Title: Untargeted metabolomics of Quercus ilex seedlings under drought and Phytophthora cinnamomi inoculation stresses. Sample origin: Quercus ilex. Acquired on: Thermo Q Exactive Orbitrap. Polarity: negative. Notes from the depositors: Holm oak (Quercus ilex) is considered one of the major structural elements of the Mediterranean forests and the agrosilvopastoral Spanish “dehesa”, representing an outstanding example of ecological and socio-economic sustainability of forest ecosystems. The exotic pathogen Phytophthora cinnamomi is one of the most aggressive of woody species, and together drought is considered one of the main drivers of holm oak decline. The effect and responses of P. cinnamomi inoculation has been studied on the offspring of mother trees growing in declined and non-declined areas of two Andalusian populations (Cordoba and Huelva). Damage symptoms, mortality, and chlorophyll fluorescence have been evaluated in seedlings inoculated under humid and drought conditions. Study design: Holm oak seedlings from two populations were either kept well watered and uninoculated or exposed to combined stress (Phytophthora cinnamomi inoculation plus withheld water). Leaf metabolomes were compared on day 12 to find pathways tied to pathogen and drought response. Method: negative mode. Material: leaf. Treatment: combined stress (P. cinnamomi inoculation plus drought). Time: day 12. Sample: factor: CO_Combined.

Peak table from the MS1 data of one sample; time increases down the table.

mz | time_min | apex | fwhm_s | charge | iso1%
532.8418 | 12.70 | 9.5e5 | 71 | - | -
113.5565 | 12.73 | 8.0e5 | 7 | - | -
112.9817 | 12.76 | 3.9e6 | 6 | - | -
588.8474 | 12.79 | 1.3e6 | 91 | - | -
110.9758 | 12.80 | 6.0e6 | 6 | - | -
226.9659 | 12.80 | 4.1e6 | 100 | - | -
186.9387 | 12.80 | 9.6e5 | 111 | - | -
113.5568 | 12.80 | 9.2e5 | 4 | - | -
112.4197 | 12.80 | 9.0e5 | 1 | - | -
112.9815 | 12.81 | 3.6e6 | 5 | - | -
115.9206 | 12.82 | 3.4e6 | 4 | - | -
306.8978 | 12.82 | 9.6e5 | 60 | - | -
520.8589 | 12.82 | 2.0e6 | 105 | - | -
129.9757 | 12.82 | 1.2e6 | 83 | - | -
526.8760 | 12.85 | 2.5e6 | 111 | - | -
99.0063 | 12.85 | 1.4e6 | 170 | - | -
300.9317 | 12.86 | 3.0e6 | 108 | - | -
594.8642 | 12.86 | 1.2e6 | 104 | - | -
600.8295 | 12.86 | 8.1e5 | 65 | - | -
390.9012 | 12.86 | 5.7e6 | 112 | - | -
284.9159 | 12.86 | 2.6e6 | 88 | - | -
610.8272 | 12.87 | 8.3e5 | 89 | - | -
112.9822 | 12.89 | 3.0e6 | 3 | - | -
746.8031 | 12.89 | 1.0e6 | 87 | - | -
115.9206 | 12.90 | 3.1e6 | 4 | - | -
112.9818 | 12.90 | 3.1e6 | 9 | - | -
352.9031 | 12.90 | 1.7e6 | 70 | - | -
78.9590 | 12.91 | 4.5e6 | 16 | - | -
181.9764 | 12.91 | 9.4e5 | 164 | - | -
144.9992 | 12.91 | 8.8e5 | 67 | - | -
442.8727 | 12.92 | 1.3e6 | 59 | - | -
527.4467 | 12.94 | 2.9e6 | 3 | 1 | 47
112.9816 | 12.94 | 3.1e6 | 7 | - | -
115.9206 | 12.95 | 2.7e6 | 4 | - | -
374.8850 | 12.95 | 1.6e6 | 69 | - | -
78.9590 | 12.99 | 4.3e6 | 2 | - | -
78.9590 | 13.01 | 4.6e6 | 2 | - | -
594.8128 | 13.01 | 7.8e5 | 68 | - | -
112.9817 | 13.03 | 3.3e6 | 7 | - | -
78.9590 | 13.03 | 4.3e6 | 2 | - | -
576.8635 | 13.04 | 1.5e6 | 14 | - | -
204.0301 | 13.04 | 1.3e6 | 51 | - | -
452.8718 | 13.04 | 2.8e6 | 103 | 1 | 8
115.9206 | 13.04 | 2.8e6 | 7 | - | -
458.8374 | 13.05 | 8.6e5 | 53 | - | -
526.8248 | 13.05 | 8.4e5 | 64 | - | -
158.9785 | 13.06 | 7.2e6 | 7 | - | -
384.8842 | 13.06 | 4.3e6 | 81 | - | -
390.8501 | 13.06 | 1.3e6 | 26 | - | -
644.8509 | 13.07 | 1.2e6 | 19 | - | -
508.8759 | 13.07 | 2.1e6 | 12 | - | -
316.8967 | 13.08 | 4.9e6 | 69 | - | -
514.8420 | 13.08 | 1.2e6 | 13 | 1 | 11
192.9287 | 13.09 | 9.0e5 | 143 | - | -
440.8888 | 13.10 | 2.8e6 | 11 | - | -
178.9489 | 13.10 | 1.0e6 | 19 | - | -
160.9765 | 13.10 | 3.0e6 | 127 | - | -
372.9012 | 13.10 | 2.7e6 | 12 | - | -
132.8678 | 13.11 | 1.0e6 | 13 | - | -
446.8548 | 13.12 | 1.5e6 | 13 | - | -
368.8679 | 13.12 | 9.9e5 | 20 | - | -
304.9138 | 13.13 | 3.8e6 | 14 | - | -
402.8847 | 13.13 | 1.8e6 | 19 | - | -
260.9161 | 13.13 | 1.1e6 | 86 | - | -
112.9888 | 13.14 | 2.4e6 | 6 | - | -
248.9094 | 13.14 | 6.6e6 | 21 | 1 | 3
294.9147 | 13.14 | 2.7e6 | 21 | 1 | 5
334.8974 | 13.14 | 1.3e6 | 13 | - | -
173.9261 | 13.14 | 9.9e5 | 13 | - | -
112.9818 | 13.16 | 3.5e6 | 10 | - | -
404.8828 | 13.16 | 9.7e5 | 13 | - | -
130.9441 | 13.16 | 7.6e6 | 2 | - | -
378.8671 | 13.17 | 1.6e6 | 14 | - | -
362.9022 | 13.17 | 9.9e5 | 39 | - | -
78.9590 | 13.18 | 5.7e6 | 8 | - | -
192.9933 | 13.18 | 5.7e6 | 8 | 1 | 5
396.8670 | 13.18 | 9.5e5 | 65 | - | -
136.8720 | 13.19 | 1.2e6 | 10 | - | -
188.8938 | 13.19 | 1.0e6 | 10 | - | -
158.9284 | 13.19 | 9.5e5 | 11 | - | -
144.9039 | 13.19 | 8.4e5 | 8 | - | -
198.9226 | 13.20 | 2.8e6 | 12 | 1 | 4
115.9206 | 13.20 | 2.7e6 | 5 | - | -
266.9101 | 13.20 | 1.5e6 | 12 | - | -
202.9184 | 13.20 | 1.2e6 | 12 | - | -
268.9070 | 13.20 | 9.4e5 | 12 | - | -
190.8908 | 13.20 | 8.8e5 | 13 | - | -
206.9726 | 13.21 | 3.8e6 | 8 | - | -
190.9284 | 13.21 | 1.3e6 | 13 | - | -
527.4466 | 13.21 | 1.5e6 | 3 | 1 | 35
156.9296 | 13.21 | 1.3e6 | 11 | - | -
112.9818 | 13.22 | 4.7e6 | 5 | - | -
154.9328 | 13.22 | 2.3e6 | 11 | - | -
328.8804 | 13.22 | 1.2e6 | 11 | - | -
264.9343 | 13.22 | 1.1e6 | 12 | - | -
134.8751 | 13.22 | 1.0e6 | 12 | - | -
340.8634 | 13.22 | 9.1e5 | 11 | - | -
204.8884 | 13.22 | 1.8e6 | 9 | - | -
110.9429 | 13.23 | 1.0e6 | 11 | - | -
272.8760 | 13.23 | 8.6e5 | 10 | - | -
78.9590 | 13.23 | 7.1e6 | 3 | - | -
116.9286 | 13.23 | 4.5e6 | 1 | - | -
310.8799 | 13.24 | 1.3e6 | 14 | - | -
115.9962 | 13.24 | 9.7e5 | 5 | - | -
300.8808 | 13.24 | 1.1e6 | 15 | - | -
250.8940 | 13.25 | 1.1e6 | 8 | - | -
240.9431 | 13.25 | 1.1e6 | 14 | - | -
302.8653 | 13.25 | 7.9e5 | 5 | - | -
78.9590 | 13.25 | 7.5e6 | 1 | - | -
115.9205 | 13.25 | 3.2e6 | 5 | - | -
278.8988 | 13.25 | 3.0e6 | 10 | - | -
346.8861 | 13.25 | 1.6e6 | 14 | - | -
206.8854 | 13.25 | 9.8e5 | 8 | - | -
325.1841 | 13.26 | 4.8e6 | 6 | 1 | 22
208.9169 | 13.26 | 2.8e6 | 15 | - | -
311.1686 | 13.26 | 1.8e6 | 5 | 1 | 23
260.8881 | 13.26 | 9.5e5 | 6 | - | -
297.1527 | 13.26 | 9.3e5 | 5 | - | -
318.8816 | 13.26 | 8.4e5 | 9 | - | -
180.9219 | 13.26 | 8.1e5 | 15 | - | -
266.9188 | 13.27 | 1.1e6 | 4 | - | -
166.9936 | 13.28 | 4.3e6 | 7 | - | -
248.0798 | 13.28 | 4.1e6 | 3 | 2 | 31
154.9736 | 13.28 | 2.6e6 | 7 | - | -
115.9960 | 13.28 | 1.0e6 | 2 | - | -
520.9096 | 13.28 | 1.0e6 | 2 | - | -
191.9462 | 13.28 | 1.6e6 | 4 | - | -
180.8620 | 13.28 | 8.5e5 | 11 | - | -
398.8568 | 13.28 | 8.0e5 | 5 | - | -
196.8565 | 13.28 | 7.7e5 | 5 | - | -
164.9271 | 13.29 | 4.5e6 | 5 | - | -
250.8470 | 13.29 | 2.0e6 | 3 | - | -
240.9336 | 13.29 | 1.4e6 | 4 | - | -
166.9242 | 13.29 | 1.2e6 | 4 | - | -
248.8492 | 13.29 | 4.0e6 | 2 | - | -
246.8523 | 13.29 | 3.1e6 | 2 | - | -
213.9106 | 13.29 | 1.1e6 | 3 | - | -
252.8451 | 13.29 | 8.5e5 | 2 | - | -
113.5543 | 13.30 | 2.1e6 | 2 | - | -
112.4208 | 13.30 | 1.9e6 | 2 | - | -
216.8986 | 13.30 | 1.6e6 | 4 | - | -
309.9012 | 13.30 | 1.4e6 | 2 | - | -
199.8501 | 13.30 | 1.0e6 | 2 | - | -
174.8287 | 13.30 | 7.2e6 | 2 | - | -
135.8946 | 13.30 | 3.4e6 | 2 | - | -
176.8261 | 13.30 | 3.3e6 | 2 | - | -
231.8844 | 13.30 | 2.9e6 | 2 | - | -
146.9659 | 13.30 | 2.0e6 | 6 | - | -
132.9001 | 13.30 | 1.4e6 | 3 | - | -
137.8917 | 13.30 | 1.2e6 | 3 | - | -
260.7717 | 13.30 | 1.2e6 | 2 | - | -
255.8220 | 13.30 | 8.4e5 | 2 | - | -
102.9566 | 13.31 | 2.3e6 | 5 | - | -
112.4188 | 13.31 | 1.8e6 | 3 | - | -
113.5563 | 13.31 | 1.8e6 | 3 | - | -
154.8686 | 13.31 | 1.6e6 | 1 | - | -
178.9630 | 13.31 | 1.4e6 | 5 | - | -
262.7690 | 13.31 | 1.3e6 | 2 | - | -
233.8818 | 13.31 | 1.2e6 | 2 | - | -
157.8626 | 13.31 | 1.2e6 | 2 | - | -
257.8189 | 13.31 | 9.2e5 | 2 | - | -
104.9538 | 13.31 | 9.0e5 | 4 | - | -
156.8656 | 13.31 | 8.7e5 | 2 | - | -
284.8860 | 13.31 | 8.3e5 | 4 | - | -
344.8761 | 13.31 | 8.2e5 | 2 | - | -
167.8366 | 13.31 | 7.9e5 | 2 | - | -
292.9052 | 13.31 | 7.7e5 | 4 | - | -
125.0007 | 13.31 | 6.5e6 | 3 | - | -
230.9344 | 13.31 | 5.3e6 | 3 | - | -
181.9471 | 13.31 | 2.7e6 | 3 | - | -
162.8389 | 13.31 | 2.3e6 | 2 | - | -
156.9251 | 13.31 | 2.1e6 | 4 | - | -
111.9750 | 13.31 | 1.7e6 | 3 | - | -
79.9572 | 13.31 | 1.5e6 | 2 | - | -
119.9465 | 13.31 | 1.2e6 | 2 | - | -
126.9529 | 13.31 | 1.1e6 | 3 | - | -
232.9146 | 13.31 | 1.1e6 | 5 | - | -
181.9173 | 13.31 | 9.6e5 | 3 | - | -
94.9807 | 13.31 | 8.6e5 | 3 | - | -
112.4222 | 13.31 | 8.0e5 | 3 | - | -
112.4148 | 13.31 | 7.9e5 | 4 | - | -
94.9250 | 13.31 | 7.8e5 | 2 | - | -
201.8019 | 13.32 | 7.3e6 | 2 | - | -
154.9281 | 13.32 | 6.9e6 | 3 | - | -
246.9503 | 13.32 | 4.3e6 | 3 | - | -
277.8210 | 13.32 | 3.7e6 | 2 | - | -
193.8154 | 13.32 | 3.3e6 | 2 | - | -
160.8417 | 13.32 | 3.0e6 | 2 | - | -
244.9404 | 13.32 | 2.9e6 | 2 | - | -
132.9462 | 13.32 | 2.6e6 | 2 | - | -
113.5581 | 13.32 | 2.5e6 | 3 | - | -
112.4167 | 13.32 | 2.4e6 | 3 | - | -
293.0489 | 13.32 | 2.3e6 | 3 | - | -
208.9525 | 13.32 | 2.0e6 | 2 | - | -
205.8395 | 13.32 | 2.0e6 | 2 | - | -
175.9811 | 13.32 | 1.5e6 | 2 | - | -
207.8366 | 13.32 | 1.4e6 | 2 | - | -
154.8985 | 13.32 | 1.2e6 | 3 | - | -
126.9050 | 13.32 | 1.0e6 | 3 | - | -
92.9279 | 13.32 | 1.0e6 | 2 | - | -
328.9115 | 13.32 | 9.9e5 | 3 | - | -
123.0120 | 13.32 | 9.0e5 | 3 | - | -
156.8953 | 13.32 | 8.9e5 | 2 | - | -
224.8268 | 13.32 | 8.5e5 | 2 | - | -
257.8112 | 13.32 | 8.2e5 | 1 | - | -
330.9210 | 13.32 | 1.6e6 | 3 | - | -
353.8399 | 13.32 | 1.5e6 | 3 | - | -
305.0487 | 13.32 | 1.5e6 | 4 | - | -
169.8338 | 13.32 | 1.0e6 | 3 | - | -
112.4042 | 13.32 | 1.0e6 | 5 | - | -
232.8333 | 13.32 | 9.9e5 | 3 | - | -
158.9909 | 13.32 | 9.8e5 | 4 | - | -
274.8870 | 13.32 | 9.8e5 | 3 | - | -
113.5715 | 13.32 | 9.0e5 | 4 | - | -
351.8431 | 13.33 | 2.5e6 | 3 | - | -
154.9735 | 13.33 | 2.0e6 | 2 | - | -
396.9550 | 13.33 | 2.0e6 | 2 | - | -
113.5593 | 13.33 | 1.1e6 | 2 | - | -
478.9220 | 13.33 | 8.4e5 | 1 | - | -
384.9350 | 13.34 | 3.1e6 | 2 | - | -
382.9397 | 13.34 | 1.8e6 | 2 | - | -
425.9088 | 13.34 | 1.3e6 | 1 | - | -
287.0382 | 13.34 | 1.2e6 | 4 | - | -
112.4214 | 13.34 | 1.1e6 | 2 | - | -
421.9145 | 13.34 | 8.3e5 | 2 | - | -
100.9335 | 13.35 | 6.8e6 | 8 | - | -
198.9179 | 13.35 | 3.0e6 | 23 | - | -
284.9158 | 13.35 | 3.0e6 | 9 | - | -
336.8872 | 13.35 | 2.6e6 | 12 | - | -
248.9093 | 13.35 | 1.5e6 | 6 | - | -
208.9169 | 13.35 | 1.3e6 | 8 | - | -
212.9386 | 13.35 | 1.2e6 | 9 | - | -
434.8643 | 13.35 | 1.1e6 | 13 | - | -
171.0200 | 13.35 | 9.0e5 | 6 | - | -
184.9437 | 13.35 | 8.2e5 | 9 | - | -
254.9264 | 13.35 | 8.0e5 | 5 | - | -
142.9749 | 13.36 | 3.3e6 | 3 | - | -
178.9777 | 13.36 | 1.7e6 | 9 | - | -
316.8534 | 13.36 | 8.5e5 | 13 | - | -
330.8702 | 13.37 | 1.3e6 | 9 | - | -
110.9852 | 13.39 | 1.2e6 | 18 | - | -
250.9441 | 13.39 | 9.0e5 | 8 | - | -
143.0349 | 13.39 | 8.5e5 | 43 | - | -
184.9570 | 13.39 | 8.2e5 | 10 | - | -
132.8678 | 13.40 | 1.6e6 | 11 | - | -
232.9021 | 13.41 | 8.6e5 | 16 | - | -
98.9738 | 13.41 | 1.6e6 | 11 | - | -
173.0454 | 13.41 | 1.3e6 | 23 | 1 | 12
221.9468 | 13.42 | 6.9e6 | 14 | 1 | 5
277.0329 | 13.42 | 8.8e5 | 15 | - | -
412.8824 | 13.42 | 2.0e6 | 47 | - | -
134.8649 | 13.42 | 1.0e6 | 9 | - | -
145.9307 | 13.43 | 1.8e6 | 6 | - | -
270.8892 | 13.43 | 9.1e5 | 12 | - | -
227.9128 | 13.44 | 1.4e6 | 16 | - | -
367.8166 | 13.45 | 8.1e5 | 23 | - | -
247.8578 | 13.45 | 5.1e6 | 45 | - | -
315.8450 | 13.45 | 2.1e6 | 32 | - | -
314.9052 | 13.46 | 6.1e6 | 47 | - | -
145.9307 | 13.46 | 2.0e6 | 3 | - | -
294.8712 | 13.46 | 7.7e5 | 16 | - | -
465.7942 | 13.46 | 1.1e6 | 32 | - | -
345.8346 | 13.47 | 2.1e6 | 33 | - | -
239.0772 | 13.48 | 1.4e6 | 44 | - | -
443.8121 | 13.50 | 1.7e6 | 38 | - | -
145.9307 | 13.51 | 2.0e6 | 2 | - | -
112.9822 | 13.55 | 2.8e6 | 3 | - | -
91.0036 | 13.55 | 6.9e6 | 15 | - | -
293.8635 | 13.55 | 3.4e6 | 52 | - | -
112.9819 | 13.55 | 2.7e6 | 7 | - | -
89.0244 | 13.55 | 1.8e6 | 14 | - | -
391.8403 | 13.58 | 1.0e6 | 37 | - | -
145.9307 | 13.61 | 2.1e6 | 18 | - | -
89.0244 | 13.62 | 1.8e6 | 4 | - | -
358.8195 | 13.62 | 9.9e5 | 35 | - | -
91.0036 | 13.62 | 6.1e6 | 4 | - | -
98.9738 | 13.65 | 1.6e6 | 18 | - | -
113.9888 | 13.66 | 7.6e6 | 10 | - | -
112.9816 | 13.66 | 2.9e6 | 7 | - | -
112.9813 | 13.66 | 2.5e6 | 5 | - | -
91.0036 | 13.68 | 6.9e6 | 7 | - | -
110.9758 | 13.72 | 2.6e6 | 5 | - | -
112.9818 | 13.77 | 2.6e6 | 11 | - | -
91.0036 | 13.78 | 6.7e6 | 6 | - | -
113.9888 | 13.85 | 7.0e6 | 6 | - | -
216.9194 | 13.85 | 1.9e6 | 59 | - | -
194.9372 | 13.86 | 2.4e6 | 54 | - | -
98.9738 | 13.86 | 1.3e6 | 24 | - | -
314.8958 | 13.86 | 8.1e5 | 53 | - | -
112.9818 | 13.86 | 2.5e6 | 11 | - | -
241.8832 | 13.86 | 1.0e6 | 56 | - | -
98.9558 | 13.89 | 1.1e6 | 56 | - | -
89.0244 | 13.89 | 1.6e6 | 7 | - | -
75.0087 | 13.89 | 8.9e5 | 39 | - | -
91.0037 | 13.90 | 6.8e6 | 3 | - | -
89.0244 | 13.92 | 1.3e6 | 2 | - | -
91.0036 | 13.93 | 6.3e6 | 2 | - | -
87.0087 | 13.93 | 7.7e5 | 48 | - | -
112.9818 | 13.94 | 2.4e6 | 7 | - | -
91.0036 | 13.97 | 6.3e6 | 2 | - | -
91.0036 | 14.00 | 7.0e6 | 3 | - | -
89.0244 | 14.00 | 1.5e6 | 16 | - | -
113.9888 | 14.00 | 7.3e6 | 17 | - | -
112.9817 | 14.00 | 2.8e6 | 8 | - | -
112.9819 | 14.07 | 2.7e6 | 8 | - | -
91.0036 | 14.08 | 6.7e6 | 4 | - | -
112.9817 | 14.08 | 2.7e6 | 10 | - | -
113.0247 | 14.11 | 7.8e5 | 4 | - | -
100.9335 | 14.16 | 2.4e6 | 9 | - | -
75.0087 | 14.18 | 9.0e5 | 6 | - | -
91.0036 | 14.21 | 7.0e6 | 8 | - | -
91.0036 | 14.23 | 7.0e6 | 1 | - | -
112.9818 | 14.23 | 2.3e6 | 11 | - | -
98.9738 | 14.23 | 1.2e6 | 3 | - | -
91.0036 | 14.26 | 6.1e6 | 1 | - | -
75.0087 | 14.26 | 8.3e5 | 3 | - | -
89.0244 | 14.28 | 1.5e6 | 2 | - | -
112.9815 | 14.35 | 2.3e6 | 4 | - | -
113.9888 | 14.35 | 6.6e6 | 4 | - | -
89.0244 | 14.35 | 1.4e6 | 4 | - | -
112.9817 | 14.36 | 2.4e6 | 10 | - | -
153.0193 | 14.36 | 2.4e6 | 84 | - | -
75.0087 | 14.39 | 7.8e5 | 2 | - | -
113.9888 | 14.43 | 6.9e6 | 4 | - | -
100.9335 | 14.43 | 2.7e6 | 14 | - | -
98.9738 | 14.43 | 1.2e6 | 19 | - | -
112.9819 | 14.49 | 2.7e6 | 10 | - | -
112.9817 | 14.49 | 2.7e6 | 8 | - | -
100.9335 | 14.57 | 2.3e6 | 5 | - | -
89.0244 | 14.59 | 1.3e6 | 2 | - | -
98.9738 | 14.60 | 9.4e5 | 4 | - | -
112.9822 | 14.61 | 2.4e6 | 4 | - | -
100.9335 | 14.63 | 2.2e6 | 1 | - | -
89.0244 | 14.63 | 1.2e6 | 3 | - | -
75.0087 | 14.63 | 8.0e5 | 4 | - | -
113.9888 | 14.64 | 6.9e6 | 5 | - | -
112.9818 | 14.70 | 2.2e6 | 4 | - | -
113.9888 | 14.72 | 6.9e6 | 9 | - | -
112.9818 | 14.73 | 2.5e6 | 5 | - | -
89.0244 | 14.73 | 1.2e6 | 1 | - | -
75.0087 | 14.73 | 7.8e5 | 4 | - | -
89.0244 | 14.77 | 1.3e6 | 6 | - | -
112.9818 | 14.78 | 2.3e6 | 6 | - | -
112.9817 | 14.79 | 2.5e6 | 10 | - | -
78.9590 | 14.88 | 7.6e6 | 3 | - | -
89.0244 | 14.88 | 1.2e6 | 4 | - | -
113.9888 | 14.88 | 6.2e6 | 2 | - | -
89.0244 | 14.92 | 1.4e6 | 2 | - | -
113.9888 | 14.93 | 6.2e6 | 2 | - | -
